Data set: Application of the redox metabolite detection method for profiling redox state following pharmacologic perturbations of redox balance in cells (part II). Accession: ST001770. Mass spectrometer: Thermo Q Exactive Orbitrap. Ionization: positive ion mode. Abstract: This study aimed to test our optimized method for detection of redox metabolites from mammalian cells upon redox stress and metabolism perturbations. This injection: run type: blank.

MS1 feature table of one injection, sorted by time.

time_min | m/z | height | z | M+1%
12.28 | 326.146 | 3.5e4 | - | -
12.28 | 178.131 | 3.2e4 | - | -
12.28 | 304.175 | 3.0e4 | - | -
12.28 | 279.180 | 3.0e4 | - | -
12.28 | 398.874 | 2.7e4 | - | -
12.31 | 168.123 | 3.7e4 | - | -
12.31 | 226.159 | 3.6e4 | - | -
12.31 | 124.041 | 3.2e4 | - | -
12.31 | 185.154 | 3.2e4 | - | -
12.31 | 111.117 | 3.0e4 | - | -
12.31 | 358.872 | 2.8e4 | - | -
12.35 | 100.039 | 4.0e4 | - | -
12.35 | 177.958 | 3.7e4 | - | -
12.35 | 136.112 | 3.2e4 | - | -
12.35 | 128.071 | 2.6e4 | - | -
12.35 | 241.191 | 2.1e4 | - | -
12.38 | 139.075 | 4.3e4 | - | -
12.38 | 177.149 | 3.9e4 | - | -
12.38 | 444.332 | 3.9e4 | - | -
12.38 | 170.129 | 3.8e4 | - | -
12.38 | 471.105 | 3.8e4 | - | -
12.38 | 180.003 | 3.5e4 | - | -
12.38 | 130.086 | 3.4e4 | - | -
12.38 | 83.060 | 2.8e4 | - | -
12.38 | 123.080 | 2.7e4 | - | -
12.38 | 199.133 | 2.6e4 | - | -
12.38 | 322.295 | 2.4e4 | - | -
12.38 | 256.175 | 2.3e4 | - | -
12.38 | 344.034 | 2.0e4 | - | -
12.38 | 202.144 | 2.0e4 | - | -
12.42 | 532.384 | 4.4e4 | - | -
12.42 | 113.060 | 4.4e4 | - | -
12.42 | 171.100 | 3.9e4 | - | -
12.42 | 213.185 | 3.6e4 | - | -
12.42 | 174.947 | 3.3e4 | - | -
12.42 | 223.063 | 3.3e4 | - | -
12.42 | 156.102 | 2.8e4 | - | -
12.42 | 278.928 | 1.9e4 | - | -
12.46 | 123.055 | 4.2e4 | - | -
12.46 | 212.164 | 4.0e4 | - | -
12.46 | 405.299 | 3.4e4 | - | -
12.46 | 260.997 | 3.1e4 | - | -
12.46 | 232.169 | 2.6e4 | - | -
12.46 | 198.185 | 2.6e4 | - | -
12.49 | 463.147 | 4.2e4 | - | -
12.49 | 403.305 | 3.8e4 | - | -
12.49 | 438.378 | 3.5e4 | - | -
12.49 | 197.008 | 3.5e4 | - | -
12.49 | 154.948 | 3.2e4 | - | -
12.49 | 100.024 | 3.0e4 | - | -
12.49 | 272.258 | 3.0e4 | - | -
12.49 | 202.069 | 3.0e4 | - | -
12.49 | 200.164 | 2.8e4 | - | -
12.49 | 308.279 | 1.8e4 | - | -
12.53 | 135.080 | 4.1e4 | - | -
12.53 | 169.086 | 4.0e4 | - | -
12.53 | 612.181 | 3.4e4 | - | -
12.53 | 130.933 | 3.4e4 | - | -
12.53 | 121.101 | 3.2e4 | - | -
12.53 | 115.075 | 3.0e4 | - | -
12.53 | 210.196 | 3.0e4 | - | -
12.53 | 200.201 | 3.0e4 | - | -
12.53 | 216.160 | 2.6e4 | - | -
12.53 | 155.070 | 2.5e4 | - | -
12.57 | 96.957 | 4.2e4 | - | -
12.57 | 177.958 | 3.9e4 | - | -
12.57 | 226.936 | 3.6e4 | - | -
12.57 | 185.154 | 3.5e4 | - | -
12.57 | 371.315 | 3.4e4 | - | -
12.57 | 174.112 | 3.4e4 | - | -
12.57 | 416.373 | 3.3e4 | - | -
12.57 | 436.341 | 3.2e4 | - | -
12.57 | 206.089 | 3.1e4 | - | -
12.57 | 126.091 | 2.7e4 | - | -
12.57 | 341.270 | 2.7e4 | - | -
12.60 | 289.273 | 2.3e4 | - | -
12.60 | 105.954 | 2.3e4 | - | -
12.64 | 188.129 | 3.4e4 | - | -
12.64 | 832.237 | 2.7e4 | - | -
12.68 | 106.086 | 4.2e4 | - | -
12.68 | 357.282 | 4.2e4 | - | -
12.68 | 195.138 | 3.9e4 | - | -
12.68 | 354.910 | 3.9e4 | - | -
12.68 | 176.989 | 3.8e4 | - | -
12.68 | 176.924 | 3.6e4 | - | -
12.68 | 202.069 | 3.5e4 | - | -
12.68 | 340.915 | 3.3e4 | - | -
12.68 | 214.180 | 3.3e4 | - | -
12.68 | 218.139 | 3.2e4 | - | -
12.68 | 153.993 | 3.0e4 | - | -
12.68 | 214.939 | 3.0e4 | - | -
12.68 | 167.143 | 2.9e4 | - | -
12.68 | 209.190 | 2.9e4 | - | -
12.68 | 262.165 | 2.3e4 | - | -
12.71 | 194.154 | 3.3e4 | - | -
12.71 | 160.097 | 3.3e4 | - | -
12.71 | 231.159 | 3.2e4 | - | -
12.71 | 273.185 | 3.0e4 | - | -
12.71 | 123.092 | 3.0e4 | - | -
12.71 | 256.165 | 2.8e4 | - | -
